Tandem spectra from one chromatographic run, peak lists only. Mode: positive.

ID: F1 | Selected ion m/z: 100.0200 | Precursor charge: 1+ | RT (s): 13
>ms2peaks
57.9353 = 3
58.9331 = 11
58.9538 = 7
58.9983 = 51
59.9307 = 6
59.9409 = 30
59.9991 = 3
77.0086 = 27
82.0139 = 100
83.0145 = 8
88.0043 = 7
89.0018 = 5
95.0190 = 3
END

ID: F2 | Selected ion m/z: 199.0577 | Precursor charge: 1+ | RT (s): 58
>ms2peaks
74.0967 = 100
84.9599 = 9
100.0758 = 35
176.9815 = 59
END

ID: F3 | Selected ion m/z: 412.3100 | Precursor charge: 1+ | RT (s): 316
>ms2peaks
57.9279 = 5
60.0813 = 14
85.0286 = 100
86.0316 = 7
412.3050 = 57
END

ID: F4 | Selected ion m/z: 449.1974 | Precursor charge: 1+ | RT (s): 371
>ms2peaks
60.0336 = 6
75.9259 = 7
136.9313 = 40
154.9417 = 54
172.9526 = 55
210.9679 = 44
228.9789 = 38
449.1970 = 100
END

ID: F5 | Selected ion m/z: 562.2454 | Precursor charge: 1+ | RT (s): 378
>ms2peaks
136.9313 = 12
154.9421 = 13
172.9526 = 9
184.0737 = 50
192.9573 = 5
210.9679 = 16
228.9783 = 15
339.2220 = 5
457.2033 = 26
457.7046 = 3
475.2141 = 100
476.2151 = 10
532.2366 = 8
END

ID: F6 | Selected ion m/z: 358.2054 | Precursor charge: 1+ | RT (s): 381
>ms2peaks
237.9153 = 3
317.1786 = 51
327.0652 = 3
335.1894 = 100
336.1921 = 12
END

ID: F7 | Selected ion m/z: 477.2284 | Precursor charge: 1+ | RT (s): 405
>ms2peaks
73.0349 = 3
136.9311 = 42
137.0587 = 3
152.0537 = 3
154.9418 = 84
172.9523 = 69
190.9627 = 7
192.9581 = 13
210.9676 = 57
228.9787 = 45
246.9883 = 4
341.2352 = 6
421.2058 = 5
459.2186 = 18
477.2285 = 100
END

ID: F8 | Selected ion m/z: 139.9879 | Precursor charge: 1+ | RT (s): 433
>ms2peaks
57.9353 = 16
74.0967 = 6
98.9614 = 10
116.9720 = 100
139.9880 = 5
END

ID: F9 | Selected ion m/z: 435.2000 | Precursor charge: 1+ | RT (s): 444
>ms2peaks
131.0001 = 21
140.9844 = 31
143.0004 = 14
157.0160 = 47
165.0210 = 12
169.0162 = 14
171.0316 = 25
179.0376 = 18
183.0311 = 34
185.0105 = 13
189.0056 = 11
191.0360 = 11
205.0523 = 12
229.0006 = 24
243.0160 = 56
245.0316 = 13
257.0317 = 35
283.0474 = 12
285.0631 = 29
297.0629 = 27
361.1705 = 10
435.2053 = 100
END

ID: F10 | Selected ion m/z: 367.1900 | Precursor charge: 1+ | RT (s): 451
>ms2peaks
116.9721 = 35
116.9848 = 16
131.0000 = 16
143.0005 = 6
145.0158 = 7
157.0160 = 6
158.9948 = 26
169.0531 = 6
170.9946 = 18
173.0108 = 44
174.9902 = 57
177.0059 = 23
181.0527 = 14
187.0266 = 14
189.0057 = 45
191.0212 = 8
203.0221 = 8
285.1362 = 24
303.1466 = 100
321.1566 = 49
339.1676 = 13
344.1734 = 6
END

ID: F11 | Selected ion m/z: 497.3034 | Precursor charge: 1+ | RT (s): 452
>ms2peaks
81.0700 = 5
92.1050 = 3
98.9842 = 25
104.1067 = 4
119.0859 = 4
147.0278 = 4
155.0106 = 72
183.0419 = 100
184.0726 = 5
287.2708 = 4
315.2676 = 16
END

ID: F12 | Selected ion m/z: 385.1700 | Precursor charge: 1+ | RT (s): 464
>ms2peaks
131.0003 = 18
140.9846 = 42
143.0006 = 23
155.0004 = 12
157.0160 = 13
167.0004 = 16
170.9953 = 27
174.9902 = 41
177.0207 = 15
185.0109 = 27
186.9908 = 16
189.0059 = 100
190.9994 = 16
197.0114 = 14
203.0212 = 18
209.0111 = 17
211.0268 = 22
215.0199 = 13
223.0263 = 17
237.0419 = 13
251.0586 = 13
385.1677 = 96
END

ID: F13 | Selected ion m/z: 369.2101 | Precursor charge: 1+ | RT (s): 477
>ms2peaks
104.0788 = 3
251.0952 = 4
316.1529 = 4
369.2102 = 100
END

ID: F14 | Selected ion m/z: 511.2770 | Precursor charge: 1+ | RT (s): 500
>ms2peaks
62.9822 = 27
124.9376 = 23
150.9993 = 5
170.9791 = 55
208.9285 = 5
465.2350 = 65
511.2782 = 100
END

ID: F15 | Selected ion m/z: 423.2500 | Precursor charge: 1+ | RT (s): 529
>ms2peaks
116.9722 = 32
116.9846 = 21
131.0002 = 17
145.0155 = 18
158.9951 = 32
167.0363 = 18
170.9953 = 18
173.0107 = 62
174.9899 = 80
177.0057 = 49
181.0525 = 22
185.0108 = 18
187.0260 = 25
189.0055 = 90
191.0213 = 22
195.0678 = 19
199.0258 = 24
203.0220 = 28
237.1147 = 17
341.1993 = 66
359.2102 = 100
377.2193 = 35
END

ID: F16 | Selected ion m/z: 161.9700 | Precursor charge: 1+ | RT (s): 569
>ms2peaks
63.0144 = 87
102.8688 = 82
105.0338 = 100
END

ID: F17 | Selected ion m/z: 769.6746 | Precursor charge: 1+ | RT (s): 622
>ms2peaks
197.0120 = 20
198.9910 = 14
210.9910 = 6
213.0067 = 30
214.9859 = 54
229.0017 = 100
230.0020 = 7
230.9816 = 10
232.9969 = 10
247.0115 = 15
248.9911 = 7
769.6694 = 5
END

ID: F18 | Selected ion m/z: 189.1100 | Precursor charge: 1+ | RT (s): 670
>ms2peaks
68.9613 = 7
71.0939 = 7
110.0969 = 7
148.0868 = 17
172.0865 = 14
189.1138 = 100
END

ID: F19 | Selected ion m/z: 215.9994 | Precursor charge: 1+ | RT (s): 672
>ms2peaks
87.9770 = 100
110.0811 = 6
173.9893 = 38
END

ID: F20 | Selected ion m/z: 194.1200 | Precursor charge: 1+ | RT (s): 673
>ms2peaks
58.0656 = 28
60.9659 = 5
85.8999 = 6
87.9057 = 6
87.9772 = 14
135.0445 = 69
194.1167 = 100
END

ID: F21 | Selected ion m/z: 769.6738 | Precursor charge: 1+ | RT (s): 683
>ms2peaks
125.0870 = 5
169.8548 = 6
197.0109 = 8
198.9908 = 6
213.0067 = 26
214.9859 = 42
229.0020 = 100
230.0029 = 7
230.9812 = 8
247.0114 = 7
392.7320 = 6
419.2101 = 6
END

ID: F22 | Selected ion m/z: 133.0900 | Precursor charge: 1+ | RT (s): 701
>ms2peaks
59.9308 = 7
62.9292 = 5
64.9276 = 83
86.8795 = 4
89.0020 = 100
89.0597 = 74
90.0008 = 20
98.0074 = 42
117.9596 = 23
118.9673 = 14
123.9643 = 67
END

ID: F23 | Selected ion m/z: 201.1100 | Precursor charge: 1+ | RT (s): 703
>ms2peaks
69.0446 = 4
161.0827 = 8
161.0945 = 9
162.0903 = 5
174.1022 = 5
201.1133 = 100
END

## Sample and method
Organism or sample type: Mus musculus
Mass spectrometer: Q Exactive
Preparation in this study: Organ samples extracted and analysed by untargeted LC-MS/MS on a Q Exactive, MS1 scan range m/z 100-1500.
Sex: female
Project: ABX 3D Mouse Plates 22-28
